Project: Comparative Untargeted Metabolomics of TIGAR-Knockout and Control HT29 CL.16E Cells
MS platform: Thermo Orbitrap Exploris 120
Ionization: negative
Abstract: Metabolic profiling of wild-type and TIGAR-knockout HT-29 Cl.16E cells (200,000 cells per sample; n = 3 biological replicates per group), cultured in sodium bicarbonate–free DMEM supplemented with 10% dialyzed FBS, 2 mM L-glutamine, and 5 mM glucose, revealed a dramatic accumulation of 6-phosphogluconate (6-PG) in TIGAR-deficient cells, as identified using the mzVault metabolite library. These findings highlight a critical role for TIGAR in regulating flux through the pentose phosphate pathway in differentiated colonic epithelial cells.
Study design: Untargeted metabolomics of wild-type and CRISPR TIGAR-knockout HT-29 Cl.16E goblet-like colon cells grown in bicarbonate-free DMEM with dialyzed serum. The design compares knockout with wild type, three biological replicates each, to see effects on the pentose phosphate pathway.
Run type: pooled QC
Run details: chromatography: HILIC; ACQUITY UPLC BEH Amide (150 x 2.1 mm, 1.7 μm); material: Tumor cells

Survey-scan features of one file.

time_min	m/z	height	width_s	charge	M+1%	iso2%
7.88	932.6945	6.9e5	13	-	-	-
7.88	911.7010	6.1e5	13	-	-	-
7.88	354.8917	5.7e5	12	-	-	-
7.88	789.4035	3.5e6	10	1	12	-
7.88	838.0555	2.8e6	10	-	-	-
7.88	944.0200	1.7e6	9	-	-	-
7.88	931.1907	1.3e6	7	-	-	-
7.88	984.6723	1.3e6	8	-	-	-
7.88	979.3412	1.2e6	7	-	-	-
7.88	860.7169	1.1e6	4	-	-	-
7.88	917.6989	8.2e5	6	-	-	-
7.88	909.0332	7.3e5	7	-	-	-
7.88	1015.3306	6.8e5	2	-	-	-
7.88	782.0754	6.8e5	8	-	-	-
7.88	400.8501	6.7e5	4	-	-	-
7.88	168.9730	5.9e5	9	-	-	-
7.89	190.9550	2.7e6	18	-	-	-
7.89	384.8752	1.3e6	12	-	-	-
7.89	580.3123	8.6e5	4	-	-	-
7.89	593.8080	6.1e5	5	-	-	-
7.89	256.9268	3.6e6	17	-	-	-
7.89	719.7646	3.0e6	13	-	-	-
7.89	368.3831	2.7e6	12	-	-	-
7.89	633.2943	2.6e6	11	2	54	-
7.89	966.0103	1.9e6	3	-	-	-
7.89	560.3160	1.6e6	13	-	-	-
7.89	878.7072	1.5e6	11	-	-	-
7.89	808.0587	1.3e6	5	-	-	-
7.89	873.7121	8.5e5	5	-	-	-
7.89	800.7249	8.4e5	4	-	-	-
7.89	404.8716	7.9e5	5	-	-	-
7.89	803.4028	7.8e5	6	3	90	-
7.89	767.7490	7.8e5	10	-	-	-
7.89	944.3548	7.0e5	6	-	-	-
7.89	272.9217	5.7e5	7	-	-	-
7.89	1003.6670	2.4e6	8	-	-	-
7.89	204.9706	1.6e6	17	-	-	-
7.89	898.2047	1.2e6	6	2	75	-
7.89	416.8988	1.1e6	15	-	-	-
7.89	237.9322	8.6e5	10	-	-	-
7.89	1001.6663	7.4e5	6	-	-	-
7.89	296.9079	6.0e5	8	-	-	-
7.89	966.6794	5.2e5	3	-	-	-
7.90	253.9271	6.6e6	15	-	-	-
7.90	505.8480	5.5e6	6	1	8	-
7.90	187.9553	4.5e6	8	-	-	-
7.90	106.9863	3.9e6	1	-	-	-
7.90	571.8200	3.5e6	6	-	-	-
7.90	718.2689	3.0e6	6	-	-	-
7.90	318.9149	2.9e6	1	-	-	-
7.90	611.8123	2.8e6	2	-	-	-
7.90	424.8787	2.7e6	1	-	-	-
7.90	358.9067	2.5e6	1	-	-	-
7.90	751.2546	2.4e6	8	-	-	-
7.90	895.3676	2.4e6	7	-	-	-
7.90	698.2725	2.4e6	6	-	-	-
7.90	823.7411	2.3e6	1	-	-	-
7.90	277.9247	2.3e6	8	-	-	-
7.90	804.2370	2.2e6	2	1	18	-
7.90	771.2508	2.2e6	3	-	-	-
7.90	252.9431	2.0e6	1	-	-	-
7.90	343.8958	1.9e6	6	-	-	-
7.90	717.7764	1.8e6	1	-	-	-
7.90	677.7843	1.6e6	1	-	-	-
7.90	824.2328	1.6e6	7	-	-	-
7.90	464.8712	1.6e6	2	-	-	-
7.90	783.7482	1.6e6	1	-	-	-
7.90	270.9425	1.3e6	15	-	-	-
7.90	877.2147	1.1e6	1	-	-	-
7.90	321.9146	1.0e6	2	-	-	-
7.90	427.8784	1.0e6	3	-	-	-
7.90	449.8603	9.6e5	7	-	-	-
7.90	995.6761	9.4e5	4	-	-	-
7.90	929.7052	9.3e5	2	2	78	-
7.90	889.7128	9.1e5	2	-	-	-
7.90	963.1831	8.9e5	1	-	-	-
7.90	489.8530	8.9e5	2	-	-	-
7.90	255.9427	8.5e5	10	-	-	-
7.90	361.9065	8.0e5	11	-	-	-
7.90	467.8710	7.9e5	3	-	-	-
7.90	109.9860	7.5e5	3	-	-	-
7.90	858.7161	6.9e5	10	-	-	-
7.90	909.7088	6.9e5	9	2	158	-
7.90	983.1791	6.8e5	3	-	-	-
7.90	81.9910	6.8e5	4	-	-	-
7.90	147.9628	6.1e5	5	-	-	-
7.90	211.9529	6.0e5	6	-	-	-
7.90	720.7768	5.8e5	4	-	-	-
7.90	309.8936	5.6e5	5	-	-	-
7.90	271.9377	5.4e5	12	-	-	-
7.90	802.7345	3.6e6	9	1	20	15
7.90	895.7023	1.2e6	2	-	-	-
7.90	442.8643	1.2e6	15	-	-	-
7.90	707.7702	1.1e6	4	-	-	-
7.90	790.0725	9.9e5	7	-	-	-
7.90	931.0235	9.3e5	6	-	-	-
7.90	661.4487	7.5e5	6	-	-	-
7.90	964.6821	7.0e5	2	-	-	-
7.90	697.1047	6.5e5	2	-	-	-
7.90	865.7229	6.1e5	9	-	-	-
7.90	845.3913	5.2e5	4	-	-	-
7.91	950.6847	3.7e6	10	1	20	-
7.91	613.2980	2.5e6	9	-	-	-
7.91	873.3770	2.4e6	9	-	-	-
7.91	1014.6700	2.2e6	10	1	17	-
7.91	156.9550	1.7e6	6	-	-	-
7.91	80.0117	1.6e6	22	-	-	-
7.91	699.7722	1.5e6	7	-	-	-
7.91	772.7472	1.5e6	9	-	-	-
7.91	860.3809	1.2e6	4	-	-	-
7.91	91.6367	1.2e6	12	-	-	-
7.91	838.7242	1.1e6	1	-	-	-
7.91	648.1178	8.6e5	8	-	-	-
7.91	73.9758	7.9e5	12	-	-	-
7.91	896.0369	6.4e5	7	-	-	-
7.91	103.4106	5.9e5	12	-	-	-
7.91	588.7949	5.6e5	5	-	-	-
7.91	788.7365	5.5e5	4	-	-	-
7.91	966.3445	5.5e5	11	-	-	-
7.91	779.2379	5.2e5	8	-	-	-
7.91	84.9907	5.1e5	18	-	-	-
7.91	786.7486	5.1e5	3	-	-	-
7.91	897.7030	5.1e6	11	-	-	-
7.91	767.4127	2.7e6	9	-	-	-
7.91	692.7814	1.6e6	10	-	-	-
7.91	79.8628	1.1e6	12	-	-	-
7.91	683.7734	1.1e6	2	-	-	-
7.91	951.1864	1.1e6	9	2	71	-
7.91	803.0690	9.7e5	9	-	-	-
7.91	1001.3318	9.5e5	8	-	-	-
7.91	914.0234	9.1e5	5	-	-	-
7.91	800.2280	6.4e5	8	-	-	-
7.91	780.7347	6.2e5	3	-	-	-
7.91	944.6873	5.2e5	8	-	-	-
7.91	1006.6564	5.1e5	3	-	-	-
7.92	100.9856	4.8e6	11	-	-	-
7.92	970.6811	3.8e6	12	1	18	-
7.92	864.7172	3.8e6	14	-	-	-
7.92	453.8497	3.4e6	13	-	-	-
7.92	693.7616	3.1e6	19	-	-	-
7.92	401.3691	3.0e6	12	-	-	-
7.92	739.2585	2.4e6	2	2	61	-
7.92	166.9574	1.4e6	20	-	-	-
7.92	144.9755	1.2e6	10	-	-	-
7.92	938.6760	1.2e6	6	1	35	-
7.92	825.3935	1.1e6	2	-	-	-
7.92	737.4160	1.1e6	4	-	-	-
7.92	984.1728	1.1e6	8	-	-	-
7.92	900.6922	1.1e6	2	-	-	-
7.92	845.7234	9.5e5	8	-	-	-
7.92	96.9774	9.2e5	4	-	-	-
7.92	189.9427	8.4e5	19	-	-	-
7.92	1037.6568	8.1e5	9	-	-	-
7.92	727.2497	7.4e5	4	2	74	-
7.92	979.6747	6.8e5	5	-	-	-
7.92	674.7688	6.5e5	2	-	-	-
7.92	586.8172	5.8e5	11	-	-	-
7.92	720.7640	5.5e5	3	-	-	-
7.92	335.3979	5.3e5	6	-	-	-
7.92	402.8831	3.3e6	17	-	-	-
7.92	184.9679	2.0e6	14	-	-	-
7.92	641.7769	9.5e5	14	-	-	-
7.92	434.8550	9.2e5	11	-	-	-
7.92	719.4293	6.9e5	12	-	-	-
7.92	174.9656	6.3e5	11	-	-	-
7.92	449.8431	6.2e5	2	-	-	-
7.93	202.9526	2.3e6	11	-	-	-
7.93	760.7532	1.0e6	2	-	-	-
7.93	813.7335	8.1e5	7	-	-	-
7.93	694.2634	7.2e5	4	-	-	-
7.93	164.9643	7.1e5	16	-	-	-
7.93	484.8500	5.8e5	8	-	-	-
7.93	754.7305	5.5e5	2	-	-	-
7.93	905.6900	1.6e6	7	-	-	-
7.93	574.8196	1.4e6	15	-	-	-
7.93	843.3799	1.3e6	3	-	-	-
7.93	230.9275	8.6e5	19	-	-	-
7.93	747.2460	6.8e5	2	-	-	-
7.93	310.9350	1.5e6	14	-	-	-
7.93	178.9340	1.0e6	5	-	-	-
7.93	971.3356	6.9e5	3	-	-	-
7.93	641.2814	6.7e5	18	-	-	-
7.93	1019.9871	6.2e5	5	-	-	-
7.94	787.7167	6.4e5	2	-	-	-
7.95	224.9159	5.5e5	8	-	-	-
7.97	119.0170	6.3e6	1	-	-	-
7.97	172.9579	2.9e6	2	-	-	-
7.97	116.9285	7.0e5	1	-	-	-
7.98	178.9837	1.0e6	1	-	-	-
7.98	95.9802	1.3e6	31	-	-	-
7.98	78.9590	1.3e6	8	-	-	-
7.99	166.9837	6.1e5	2	-	-	-
8.00	172.9579	5.1e6	2	-	-	-
8.00	196.9943	4.6e6	2	-	-	-
8.00	232.9247	2.3e6	3	-	-	-
8.02	95.9802	1.3e6	2	-	-	-
8.02	116.9286	1.1e6	6	-	-	-
8.02	197.9939	5.2e5	3	-	-	-
8.03	188.9393	7.5e5	4	-	-	-
8.03	166.9837	9.9e5	3	-	-	-
8.04	173.9575	6.9e5	5	-	-	-
8.05	112.9611	1.2e6	2	-	-	-
8.05	112.0517	1.1e6	3	-	-	-
8.07	223.0284	9.0e5	180	-	-	-
8.07	164.9550	2.3e6	6	-	-	-
8.07	166.9837	1.2e6	3	-	-	-
8.07	198.0327	5.5e5	17	-	-	-
8.07	122.9676	8.5e5	1	-	-	-
8.08	197.0932	6.5e5	7	-	-	-
8.08	154.0622	1.3e6	8	-	-	-
8.10	112.0517	1.1e6	4	-	-	-
8.10	166.9837	1.4e6	1	1	3	-
8.11	183.9675	9.9e5	2	-	-	-
8.12	95.9802	1.5e6	6	-	-	-
8.12	116.9286	1.2e6	2	-	-	-
8.12	112.9611	1.3e6	7	-	-	-
8.13	112.0516	1.1e6	1	-	-	-
8.13	183.9675	9.6e5	1	-	-	-
8.14	196.9943	6.5e6	9	-	-	-
8.14	166.9837	1.6e6	5	-	-	-
8.15	174.9551	6.7e5	1	-	-	-
8.16	173.9575	1.1e6	6	-	-	-
8.16	178.9839	2.0e6	2	-	-	-
8.16	272.8832	6.9e5	19	-	-	-
8.17	164.9550	2.2e6	3	-	-	-
8.17	116.9286	1.2e6	4	-	-	-
8.18	197.0932	6.3e5	31	-	-	-
8.18	178.9838	2.2e6	4	-	-	-
8.18	95.9802	1.7e6	4	-	-	-
8.20	96.9696	1.7e6	22	-	-	-
8.21	195.9059	5.7e5	18	-	-	-
8.23	112.0517	1.1e6	22	-	-	-
8.24	183.9675	9.7e5	2	-	-	-
8.24	95.9802	1.7e6	4	-	-	-
8.24	116.9286	1.2e6	5	-	-	-
8.25	78.9591	1.1e6	1	-	-	-
8.25	173.9575	1.4e6	6	-	-	-
8.26	78.9590	9.8e5	3	-	-	-
8.26	89.0244	5.4e5	20	-	-	-
8.27	112.9612	1.2e6	3	-	-	-
8.27	183.9675	1.1e6	2	-	-	-
8.27	78.9591	9.7e5	1	-	-	-
8.28	96.9776	1.1e6	2	-	-	-
8.30	112.9611	1.2e6	2	-	-	-
8.32	166.9837	1.8e6	6	-	-	-
8.33	164.9550	2.2e6	10	-	-	-
8.33	112.9611	1.2e6	2	-	-	-
8.34	239.0597	5.1e5	188	-	-	-
8.36	173.9575	1.5e6	4	-	-	-
8.36	116.9286	1.4e6	4	-	-	-
8.39	116.9286	2.6e6	1	-	-	-
8.39	155.9470	2.1e6	16	-	-	-
8.39	112.9611	1.2e6	8	-	-	-
8.39	212.0751	8.7e5	76	-	-	-
8.39	78.9590	1.1e6	8	-	-	-
8.40	166.9837	1.8e6	3	-	-	-
8.40	78.9668	7.1e5	2	-	-	-
8.40	116.9286	3.3e6	3	-	-	-
8.41	96.9696	1.5e6	9	-	-	-
8.41	77.9696	1.1e6	5	-	-	-
8.42	164.9550	2.2e6	10	-	-	-
8.43	174.9469	7.3e5	7	-	-	-
8.43	166.9837	1.9e6	2	-	-	-
8.43	120.0166	9.6e5	5	1	15	-
8.44	95.9802	4.0e6	9	-	-	-
8.44	272.8832	3.8e6	8	-	-	-
8.44	370.8682	3.7e6	8	-	-	-
8.44	256.9611	3.7e6	13	1	4	-
8.44	173.9575	3.1e6	4	1	15	-
8.44	178.9838	2.9e6	13	-	-	-
8.44	310.9021	2.6e6	10	-	-	-
8.44	233.9243	2.5e6	11	-	-	-
8.44	195.9058	2.4e6	8	1	10	4
8.44	334.9385	2.4e6	9	-	-	-
8.44	135.9451	2.1e6	7	-	-	-
8.44	293.8911	1.8e6	9	-	-	-
8.44	154.0622	1.3e6	6	-	-	-
8.44	192.9114	9.2e5	7	-	-	-
8.44	350.8599	8.8e5	9	1	30	29
8.44	394.9047	8.2e5	7	-	-	-
8.44	234.9137	8.0e5	5	-	-	-
8.44	273.8831	7.1e5	9	-	-	-
8.44	508.8128	5.8e5	5	-	-	-
8.44	311.9017	5.6e5	5	-	-	-
8.44	91.0221	5.2e5	25	-	-	-
8.44	116.9286	4.1e6	1	-	-	-
8.44	286.9120	9.8e5	9	-	-	-
8.44	430.8352	8.7e5	6	1	30	22
8.44	198.9911	7.8e5	17	-	-	-
8.44	372.8652	6.3e5	7	-	-	-
8.44	335.9378	5.4e5	9	-	-	-
8.44	77.9696	1.5e6	4	-	-	-
8.44	250.9816	8.1e5	10	-	-	-
8.44	257.9607	5.8e5	13	-	-	-
8.45	371.8678	8.9e5	6	-	-	-
8.45	236.9528	7.7e5	10	-	-	-
8.45	176.8953	6.5e5	6	-	-	-
8.45	299.0081	5.3e5	11	-	-	-
8.45	116.9286	4.0e6	4	-	-	-
8.45	155.9469	3.2e6	7	-	-	-
8.45	156.9442	2.3e6	10	-	-	-
8.45	174.9548	2.0e6	9	-	-	-
8.45	234.9215	1.5e6	13	-	-	-
8.45	294.8883	1.2e6	10	-	-	-
8.45	208.9346	6.7e5	10	-	-	-
8.45	117.9287	5.1e5	9	-	-	-
8.46	120.0166	1.0e6	5	-	-	-
8.46	137.9406	8.7e5	9	-	-	-
8.46	96.9774	2.7e6	18	-	-	-
8.46	197.9939	1.1e6	13	1	14	-
8.47	221.0307	2.2e6	39	1	9	-
8.47	162.9579	6.0e6	3	-	-	-
8.48	78.9669	1.0e6	15	-	-	-
8.48	96.9848	6.6e5	16	-	-	-
8.50	162.9579	5.9e6	1	-	-	-
8.51	166.9837	1.5e6	2	-	-	-
8.51	194.9399	9.2e5	4	-	-	-
8.52	178.9837	2.4e6	6	-	-	-
8.52	162.9579	6.2e6	5	-	-	-
8.52	95.9802	3.5e6	10	-	-	-
8.52	116.9286	2.6e6	3	-	-	-
8.52	77.9696	1.4e6	5	-	-	-
8.52	121.0139	6.1e5	3	-	-	-
8.52	134.9731	6.0e5	26	-	-	-
8.53	194.9399	9.0e5	3	-	-	-
8.54	159.0095	6.8e5	25	-	-	-
8.54	183.9675	1.2e6	11	1	9	-
8.54	78.9590	5.0e5	3	-	-	-
8.56	120.0203	6.1e5	5	-	-	-
8.56	121.0138	5.7e5	3	-	-	-
8.57	197.9939	7.0e5	3	-	-	-
8.58	120.0166	8.9e5	5	-	-	-
8.58	112.0517	8.5e5	14	-	-	-
8.59	164.9550	2.0e6	4	1	4	-
8.59	183.9675	1.2e6	2	-	-	-
8.61	183.9675	1.2e6	2	1	14	-
8.62	173.9575	1.4e6	4	-	-	-
8.62	178.9837	1.6e6	5	-	-	-
8.62	197.9939	5.3e5	11	-	-	-
8.62	120.0166	6.6e5	12	1	16	-
8.62	313.9310	6.2e5	23	-	-	-
8.64	155.9469	1.5e6	12	-	-	-
8.65	112.9611	1.5e6	5	-	-	-
8.65	166.9837	6.7e5	12	-	-	-
8.65	77.9696	9.7e5	9	-	-	-
8.66	112.9613	1.2e6	1	-	-	-
8.67	164.9550	1.8e6	4	-	-	-
8.69	162.9583	3.9e6	1	-	-	-
8.70	162.9579	5.3e6	6	-	-	-
8.70	95.9801	2.3e6	1	-	-	-
8.70	183.9675	1.3e6	6	-	-	-
8.71	178.9837	1.1e6	2	-	-	-
8.71	194.9398	8.5e5	3	-	-	-
8.71	89.0428	5.4e5	65	-	-	-
8.72	196.9943	3.3e6	6	-	-	-
8.72	112.9611	1.6e6	3	1	4	-
8.73	95.9802	2.0e6	4	-	-	-
8.73	164.9550	1.7e6	8	-	-	-
8.73	116.9286	1.2e6	10	-	-	-
8.75	183.9675	1.3e6	2	-	-	-
8.76	112.9611	1.6e6	4	-	-	-
8.77	173.9575	8.2e5	10	-	-	-
8.78	194.9399	7.8e5	4	-	-	-
8.78	197.0932	5.1e5	7	-	-	-
8.79	162.9579	4.5e6	5	-	-	-
8.80	112.0517	6.8e5	26	-	-	-
8.81	164.9550	1.5e6	3	1	4	-
8.83	112.9611	1.5e6	2	1	3	-
8.83	183.9675	1.5e6	5	-	-	-
8.83	135.9451	1.3e6	12	-	-	-
8.84	77.9696	7.9e5	5	-	-	-
8.85	164.9550	1.4e6	1	-	-	-
8.85	194.9398	7.0e5	2	-	-	-
8.86	164.9549	1.4e6	2	-	-	-
8.86	159.0095	6.6e5	3	-	-	-
8.88	95.9802	1.9e6	8	-	-	-
8.88	77.9696	7.4e5	2	-	-	-
8.90	112.9611	1.6e6	6	-	-	-
8.90	183.9675	1.3e6	3	1	9	-
8.91	155.9470	6.1e5	32	-	-	-
8.91	85.0295	5.6e5	9	-	-	-
8.92	162.9579	3.9e6	4	-	-	-
8.94	172.9579	4.4e6	2	-	-	-
8.94	95.9802	1.8e6	3	-	-	-
8.95	95.9802	1.9e6	14	-	-	-
8.95	183.9675	1.3e6	4	-	-	-
8.97	116.9286	1.3e6	7	-	-	-
8.97	172.9579	4.2e6	3	-	-	-
8.99	78.9669	5.2e5	24	-	-	-
8.99	137.9406	1.1e6	9	-	-	-
8.99	158.9118	7.2e5	10	-	-	-
9.00	112.9611	1.5e6	2	-	-	-
9.01	137.9406	1.3e6	1	-	-	-
9.01	116.9286	1.5e6	4	-	-	-
9.03	85.0295	6.7e5	4	-	-	-
9.04	112.9611	1.4e6	4	-	-	-
9.04	282.2520	7.2e5	15	-	-	-
9.04	241.2173	5.8e5	14	1	19	-
9.04	227.2017	6.3e5	15	1	16	-
9.05	256.2363	1.4e6	17	-	-	-
